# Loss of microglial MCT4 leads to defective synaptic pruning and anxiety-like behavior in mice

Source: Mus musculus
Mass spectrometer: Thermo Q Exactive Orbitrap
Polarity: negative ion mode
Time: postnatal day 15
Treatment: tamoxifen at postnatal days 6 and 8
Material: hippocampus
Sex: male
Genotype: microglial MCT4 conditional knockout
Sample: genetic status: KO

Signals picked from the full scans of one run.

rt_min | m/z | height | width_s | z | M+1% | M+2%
2.22 | 142.040 | 1.6e4 | 5 | - | - | -
2.22 | 404.292 | 1.1e4 | 30 | - | - | -
2.22 | 182.046 | 1.1e4 | 8 | - | - | -
2.22 | 135.019 | 1.1e4 | 5 | - | - | -
2.22 | 121.039 | 1.1e4 | 11 | - | - | -
2.22 | 146.046 | 1.0e4 | 10 | - | - | -
2.22 | 130.027 | 8.5e3 | 13 | - | - | -
2.22 | 160.050 | 7.7e3 | 11 | - | - | -
2.22 | 132.038 | 6.3e3 | 11 | - | - | -
2.22 | 144.043 | 5.6e3 | 12 | - | - | -
2.22 | 201.041 | 5.5e3 | 6 | - | - | -
2.22 | 77.013 | 5.3e3 | 8 | - | - | -
2.22 | 495.318 | 2.8e3 | 6 | - | - | -
2.22 | 185.154 | 3.5e4 | 2 | - | - | -
2.22 | 121.028 | 1.8e4 | 3 | - | - | -
2.22 | 186.041 | 1.4e4 | 5 | - | - | -
2.22 | 148.014 | 1.3e4 | 9 | - | - | -
2.22 | 121.003 | 1.3e4 | 5 | - | - | -
2.22 | 161.009 | 9.5e3 | 9 | - | - | -
2.22 | 198.041 | 8.9e3 | 11 | - | - | -
2.22 | 160.014 | 7.9e3 | 10 | - | - | -
2.22 | 158.010 | 7.9e3 | 11 | - | - | -
2.22 | 185.046 | 7.8e3 | 10 | - | - | -
2.22 | 132.030 | 7.4e3 | 13 | - | - | -
2.22 | 184.025 | 7.3e3 | 11 | - | - | -
2.22 | 124.998 | 7.2e3 | 4 | - | - | -
2.22 | 427.181 | 6.7e3 | 21 | - | - | -
2.22 | 189.041 | 6.4e3 | 11 | - | - | -
2.22 | 190.036 | 5.9e3 | 8 | - | - | -
2.22 | 136.998 | 5.0e3 | 9 | - | - | -
2.22 | 139.050 | 3.2e3 | 4 | - | - | -
2.22 | 359.171 | 3.1e3 | 6 | - | - | -
2.22 | 149.082 | 2.9e3 | 7 | - | - | -
2.23 | 297.243 | 2.1e4 | 4 | - | - | -
2.24 | 165.040 | 9.6e4 | 2 | - | - | -
2.24 | 91.029 | 6.8e4 | 6 | - | - | -
2.24 | 107.024 | 4.0e4 | 9 | - | - | -
2.24 | 136.050 | 3.2e4 | 12 | - | - | -
2.24 | 68.013 | 2.8e4 | 13 | - | - | -
2.24 | 82.028 | 2.8e4 | 13 | - | - | -
2.24 | 110.034 | 2.4e4 | 14 | - | - | -
2.24 | 89.013 | 2.1e4 | 9 | - | - | -
2.24 | 96.055 | 2.0e4 | 9 | - | - | -
2.24 | 123.019 | 2.0e4 | 10 | - | - | -
2.24 | 103.016 | 1.8e4 | 8 | - | - | -
2.24 | 106.003 | 1.7e4 | 7 | - | - | -
2.24 | 149.009 | 1.6e4 | 2 | - | - | -
2.24 | 150.030 | 1.6e4 | 10 | - | - | -
2.24 | 67.029 | 1.2e4 | 5 | - | - | -
2.24 | 79.029 | 1.0e4 | 10 | - | - | -
2.24 | 72.992 | 9.7e3 | 9 | - | - | -
2.24 | 164.045 | 9.4e3 | 13 | - | - | -
2.24 | 160.025 | 8.7e3 | 6 | - | - | -
2.24 | 106.016 | 7.9e3 | 6 | - | - | -
2.24 | 81.044 | 7.3e3 | 14 | - | - | -
2.24 | 140.045 | 7.3e3 | 11 | - | - | -
2.24 | 144.030 | 6.9e3 | 7 | - | - | -
2.24 | 132.006 | 6.4e3 | 7 | - | - | -
2.24 | 104.011 | 6.2e3 | 8 | - | - | -
2.24 | 183.041 | 6.0e3 | 6 | - | - | -
2.24 | 149.993 | 5.8e3 | 29 | - | - | -
2.24 | 93.027 | 5.8e3 | 7 | - | - | -
2.24 | 127.013 | 5.7e3 | 5 | - | - | -
2.24 | 213.052 | 5.7e3 | 7 | - | - | -
2.24 | 146.054 | 5.1e3 | 15 | - | - | -
2.24 | 114.018 | 5.1e3 | 29 | - | - | -
2.24 | 145.998 | 4.9e3 | 7 | - | - | -
2.24 | 84.019 | 4.0e3 | 6 | - | - | -
2.24 | 193.072 | 4.0e3 | 10 | - | - | -
2.24 | 149.034 | 3.6e3 | 5 | - | - | -
2.24 | 160.038 | 3.1e3 | 5 | - | - | -
2.25 | 223.170 | 9.2e3 | 2 | - | - | -
2.26 | 252.100 | 4.7e3 | 16 | - | - | -
2.26 | 216.088 | 4.7e3 | 20 | - | - | -
2.26 | 223.073 | 4.7e3 | 8 | - | - | -
2.27 | 883.533 | 5.6e4 | 6 | 1 | 48 | 16
2.27 | 121.028 | 2.8e4 | 3 | - | - | -
2.27 | 857.518 | 1.9e4 | 5 | 1 | 47 | -
2.27 | 279.233 | 4.0e3 | 24 | - | - | -
2.27 | 125.059 | 2.8e3 | 5 | - | - | -
2.28 | 145.051 | 9.2e4 | 13 | - | - | -
2.28 | 130.040 | 8.6e4 | 13 | 1 | 7 | -
2.28 | 133.051 | 7.9e4 | 14 | 1 | 6 | -
2.28 | 120.055 | 7.4e4 | 14 | - | - | -
2.28 | 132.055 | 7.0e4 | 14 | - | - | -
2.28 | 124.050 | 5.2e4 | 14 | - | - | -
2.28 | 118.040 | 5.1e4 | 14 | - | - | -
2.28 | 121.051 | 4.7e4 | 14 | - | - | -
2.28 | 147.066 | 3.2e4 | 17 | - | - | -
2.28 | 145.014 | 3.2e4 | 8 | - | - | -
2.28 | 171.067 | 3.2e4 | 13 | - | - | -
2.28 | 159.066 | 3.1e4 | 17 | 1 | 10 | -
2.28 | 148.050 | 2.6e4 | 13 | - | - | -
2.28 | 186.078 | 2.6e4 | 14 | - | - | -
2.28 | 144.019 | 2.5e4 | 8 | - | - | -
2.28 | 172.062 | 2.4e4 | 13 | - | - | -
2.28 | 105.044 | 2.4e4 | 10 | - | - | -
2.28 | 155.035 | 2.2e4 | 3 | - | - | -
2.28 | 150.066 | 1.8e4 | 17 | - | - | -
2.28 | 173.082 | 1.7e4 | 13 | - | - | -
2.28 | 146.071 | 1.5e4 | 21 | - | - | -
2.28 | 156.030 | 1.5e4 | 10 | - | - | -
2.28 | 142.015 | 1.5e4 | 7 | - | - | -
2.28 | 198.078 | 1.5e4 | 17 | - | - | -
2.28 | 343.170 | 1.5e4 | 19 | - | - | -
2.28 | 161.082 | 1.4e4 | 13 | - | - | -
2.28 | 184.062 | 1.2e4 | 12 | - | - | -
2.28 | 213.089 | 1.2e4 | 4 | - | - | -
2.28 | 158.035 | 1.2e4 | 10 | - | - | -
2.28 | 171.030 | 1.2e4 | 10 | - | - | -
2.28 | 157.014 | 1.1e4 | 10 | - | - | -
2.28 | 80.024 | 1.0e4 | 17 | - | - | -
2.28 | 200.093 | 1.0e4 | 14 | - | - | -
2.28 | 225.089 | 1.0e4 | 10 | - | - | -
2.28 | 135.066 | 9.8e3 | 13 | - | - | -
2.28 | 168.030 | 9.8e3 | 12 | - | - | -
2.28 | 162.066 | 9.6e3 | 17 | - | - | -
2.28 | 160.062 | 9.3e3 | 12 | - | - | -
2.28 | 162.030 | 9.1e3 | 9 | - | - | -
2.28 | 175.025 | 9.0e3 | 11 | - | - | -
2.28 | 174.077 | 8.8e3 | 14 | - | - | -
2.28 | 189.077 | 8.5e3 | 13 | - | - | -
2.28 | 165.077 | 8.1e3 | 9 | - | - | -
2.28 | 183.066 | 8.0e3 | 7 | - | - | -
2.28 | 210.078 | 7.1e3 | 20 | - | - | -
2.28 | 140.024 | 6.9e3 | 13 | - | - | -
2.28 | 169.014 | 6.8e3 | 10 | - | - | -
2.28 | 211.073 | 6.6e3 | 19 | - | - | -
2.28 | 166.015 | 6.6e3 | 10 | - | - | -
2.28 | 188.093 | 6.5e3 | 17 | - | - | -
2.28 | 190.072 | 6.3e3 | 16 | - | - | -
2.28 | 162.077 | 5.8e3 | 20 | - | - | -
2.28 | 239.105 | 5.7e3 | 8 | - | - | -
2.28 | 199.073 | 5.5e3 | 19 | - | - | -
2.28 | 212.057 | 5.1e3 | 9 | - | - | -
2.28 | 187.073 | 5.1e3 | 11 | - | - | -
2.28 | 214.073 | 5.1e3 | 15 | - | - | -
2.28 | 227.104 | 5.0e3 | 19 | - | - | -
2.28 | 201.088 | 4.8e3 | 3 | - | - | -
2.28 | 404.328 | 4.7e3 | 39 | - | - | -
2.28 | 537.383 | 4.4e3 | 3 | - | - | -
2.28 | 191.093 | 4.2e3 | 2 | - | - | -
2.28 | 405.285 | 4.0e3 | 4 | - | - | -
2.28 | 197.082 | 3.9e3 | 12 | - | - | -
2.28 | 204.088 | 3.8e3 | 8 | - | - | -
2.28 | 134.035 | 5.3e4 | 11 | - | - | -
2.28 | 141.019 | 3.9e4 | 8 | - | - | -
2.28 | 119.024 | 2.4e4 | 8 | - | - | -
2.28 | 146.035 | 2.2e4 | 11 | - | - | -
2.28 | 143.035 | 2.2e4 | 9 | - | - | -
2.28 | 158.046 | 1.6e4 | 9 | - | - | -
2.28 | 144.055 | 1.6e4 | 17 | - | - | -
2.28 | 108.055 | 9.3e3 | 13 | - | - | -
2.28 | 200.057 | 8.9e3 | 13 | - | - | -
2.28 | 196.062 | 8.5e3 | 8 | - | - | -
2.28 | 156.056 | 7.6e3 | 17 | - | - | -
2.28 | 178.061 | 6.3e3 | 16 | - | - | -
2.28 | 158.071 | 6.2e3 | 16 | - | - | -
2.28 | 176.057 | 5.5e3 | 7 | - | - | -
2.28 | 119.047 | 4.3e3 | 8 | - | - | -
2.28 | 174.066 | 3.8e3 | 14 | - | - | -
2.28 | 156.019 | 3.5e3 | 4 | - | - | -
2.28 | 191.057 | 3.5e3 | 11 | - | - | -
2.29 | 177.077 | 9.8e3 | 17 | - | - | -
2.29 | 390.338 | 7.9e3 | 4 | - | - | -
2.29 | 597.368 | 4.7e3 | 28 | - | - | -
2.30 | 481.301 | 5.6e3 | 19 | - | - | -
2.30 | 83.049 | 3.5e3 | 3 | - | - | -
2.30 | 424.273 | 3.1e3 | 9 | - | - | -
2.31 | 109.039 | 7.0e4 | 13 | - | - | -
2.31 | 91.029 | 5.7e4 | 7 | - | - | -
2.31 | 157.051 | 4.1e4 | 13 | - | - | -
2.31 | 163.061 | 2.5e4 | 17 | - | - | -
2.31 | 149.046 | 2.0e4 | 14 | - | - | -
2.31 | 138.066 | 2.0e4 | 14 | - | - | -
2.31 | 119.035 | 1.7e4 | 10 | - | - | -
2.31 | 134.071 | 1.4e4 | 13 | - | - | -
2.31 | 107.037 | 1.1e4 | 5 | - | - | -
2.31 | 202.073 | 7.5e3 | 12 | - | - | -
2.31 | 119.060 | 6.6e3 | 8 | - | - | -
2.31 | 148.062 | 5.7e3 | 18 | - | - | -
2.31 | 108.038 | 5.4e3 | 16 | - | - | -
2.31 | 133.059 | 5.3e3 | 16 | - | - | -
2.31 | 135.055 | 5.2e3 | 21 | - | - | -
2.31 | 113.034 | 4.8e3 | 12 | - | - | -
2.31 | 187.097 | 2.9e3 | 3 | - | - | -
2.32 | 131.011 | 9.7e3 | 8 | - | - | -
2.32 | 167.035 | 6.7e3 | 9 | - | - | -
2.32 | 237.089 | 5.2e3 | 20 | - | - | -
2.32 | 224.093 | 3.3e3 | 7 | - | - | -
2.33 | 299.259 | 1.2e4 | 4 | - | - | -
2.33 | 375.313 | 5.4e3 | 7 | - | - | -
2.33 | 417.267 | 3.3e3 | 6 | - | - | -
2.33 | 373.277 | 1.0e4 | 18 | - | - | -
2.33 | 101.059 | 4.2e3 | 10 | - | - | -
2.34 | 377.299 | 3.3e4 | 56 | - | - | -
2.34 | 367.214 | 3.0e4 | 26 | - | - | -
2.34 | 375.318 | 8.0e3 | 36 | - | - | -
2.34 | 381.260 | 6.0e3 | 17 | - | - | -
2.34 | 379.244 | 5.5e3 | 17 | - | - | -
